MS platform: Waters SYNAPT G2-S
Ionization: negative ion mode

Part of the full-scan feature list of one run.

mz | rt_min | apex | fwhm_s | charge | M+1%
343.228 | 8.70 | 1.2e3 | 4 | - | -
269.212 | 8.70 | 4.6e2 | 7 | - | -
478.295 | 8.72 | 3.2e3 | 4 | 1 | 21
515.022 | 8.72 | 3.9e2 | 9 | - | -
506.326 | 8.74 | 4.6e3 | 3 | 1 | 25
251.129 | 8.75 | 1.6e3 | 13 | 1 | 17
271.228 | 8.77 | 6.8e2 | 5 | - | -
224.020 | 8.77 | 4.8e2 | 15 | 2 | 36
112.985 | 8.77 | 4.3e2 | 8 | - | -
529.302 | 8.77 | 3.7e2 | 6 | - | -
956.455 | 8.77 | 3.3e2 | 9 | - | -
447.138 | 8.77 | 2.8e2 | 19 | - | -
295.228 | 8.79 | 4.8e3 | 6 | 1 | 23
395.153 | 8.79 | 1.2e3 | 4 | - | -
792.392 | 8.82 | 4.1e2 | 6 | - | -
258.993 | 8.82 | 2.6e2 | 6 | - | -
373.203 | 8.83 | 6.4e2 | 7 | - | -
500.226 | 8.83 | 4.1e2 | 12 | - | -
257.008 | 8.83 | 2.9e2 | 9 | - | -
499.221 | 8.83 | 2.7e2 | 11 | - | -
580.363 | 8.85 | 3.1e3 | 3 | - | -
299.096 | 8.85 | 2.2e3 | 3 | - | -
955.463 | 8.85 | 3.9e2 | 25 | - | -
552.369 | 8.90 | 1.8e3 | 5 | - | -
333.171 | 8.92 | 2.8e2 | 12 | - | -
610.373 | 9.00 | 1.8e3 | 10 | 1 | 42
550.353 | 9.00 | 5.9e2 | 6 | - | -
301.158 | 9.00 | 5.1e2 | 24 | - | -
347.187 | 9.02 | 2.6e3 | 5 | - | -
610.375 | 9.02 | 2.2e3 | 8 | 1 | 36
955.451 | 9.02 | 4.8e2 | 30 | - | -
297.244 | 9.03 | 2.7e3 | 4 | - | -
140.939 | 9.03 | 4.6e2 | 5 | - | -
509.035 | 9.03 | 4.4e2 | 20 | - | -
571.291 | 9.03 | 2.8e2 | 20 | - | -
345.171 | 9.05 | 9.8e2 | 13 | 1 | 31
118.924 | 9.07 | 3.3e2 | 29 | - | -
956.464 | 9.08 | 2.6e2 | 9 | 1 | 48
505.302 | 9.10 | 4.3e2 | 8 | - | -
351.127 | 9.12 | 2.2e3 | 3 | - | -
251.201 | 9.12 | 7.2e2 | 3 | - | -
429.266 | 9.12 | 6.8e2 | 3 | - | -
298.248 | 9.12 | 4.8e2 | 9 | - | -
349.004 | 9.15 | 2.8e2 | 15 | - | -
347.186 | 9.18 | 5.2e3 | 10 | 1 | 21
292.131 | 9.18 | 9.2e2 | 4 | - | -
453.201 | 9.18 | 6.3e2 | 8 | - | -
361.202 | 9.20 | 4.4e3 | 5 | - | -
568.363 | 9.22 | 4.9e3 | 3 | - | -
429.286 | 9.22 | 3.0e2 | 8 | - | -
415.249 | 9.23 | 4.2e3 | 4 | 1 | 28
521.263 | 9.23 | 9.0e2 | 4 | - | -
359.186 | 9.27 | 3.8e2 | 12 | - | -
339.127 | 9.28 | 8.7e2 | 5 | - | -
340.128 | 9.28 | 3.7e2 | 5 | - | -
509.031 | 9.28 | 3.1e2 | 14 | - | -
339.123 | 9.32 | 3.6e2 | 8 | - | -
431.280 | 9.34 | 1.8e3 | 4 | - | -
194.906 | 9.34 | 5.0e2 | 11 | - | -
745.391 | 9.36 | 4.2e2 | 10 | 1 | 32
327.256 | 9.38 | 3.3e2 | 6 | - | -
178.050 | 9.38 | 2.6e2 | 9 | - | -
271.227 | 9.40 | 3.7e3 | 3 | - | -
429.264 | 9.42 | 1.4e3 | 7 | - | -
299.258 | 9.42 | 7.2e2 | 7 | - | -
227.201 | 9.42 | 7.2e2 | 7 | - | -
363.180 | 9.42 | 3.0e2 | 14 | - | -
467.215 | 9.43 | 8.6e2 | 11 | - | -
547.016 | 9.45 | 4.1e2 | 14 | - | -
253.217 | 9.47 | 3.9e3 | 3 | - | -
321.205 | 9.47 | 9.8e2 | 4 | - | -
265.146 | 9.47 | 4.9e2 | 22 | - | -
297.243 | 9.48 | 6.2e2 | 3 | - | -
151.012 | 9.48 | 3.0e2 | 7 | - | -
293.178 | 9.50 | 3.5e2 | 9 | - | -
183.950 | 9.50 | 3.2e2 | 15 | - | -
493.037 | 9.52 | 6.5e2 | 22 | - | -
551.246 | 9.56 | 3.6e2 | 8 | - | -
530.067 | 9.56 | 3.0e2 | 14 | - | -
347.219 | 9.58 | 5.0e3 | 3 | - | -
134.894 | 9.58 | 1.6e3 | 4 | - | -
136.891 | 9.58 | 9.7e2 | 4 | - | -
224.020 | 9.58 | 5.6e2 | 4 | - | -
112.985 | 9.58 | 4.2e2 | 5 | - | -
431.186 | 9.58 | 4.0e2 | 15 | - | -
401.155 | 9.58 | 3.7e2 | 6 | - | -
199.996 | 9.58 | 3.7e2 | 10 | - | -
257.005 | 9.58 | 2.5e2 | 3 | - | -
351.216 | 9.60 | 4.0e3 | 8 | 1 | 22
330.174 | 9.60 | 3.9e2 | 14 | - | -
707.380 | 9.60 | 2.7e2 | 6 | 1 | 59
433.333 | 9.65 | 6.2e2 | 3 | - | -
197.950 | 9.65 | 4.2e2 | 15 | - | -
457.233 | 9.65 | 3.4e2 | 8 | - | -
413.269 | 9.67 | 3.8e3 | 3 | - | -
144.923 | 9.67 | 4.7e2 | 29 | - | -
191.952 | 9.67 | 3.6e2 | 9 | - | -
339.146 | 9.67 | 3.4e2 | 5 | - | -
457.316 | 9.69 | 4.9e2 | 7 | - | -
689.331 | 9.69 | 3.0e2 | 7 | - | -
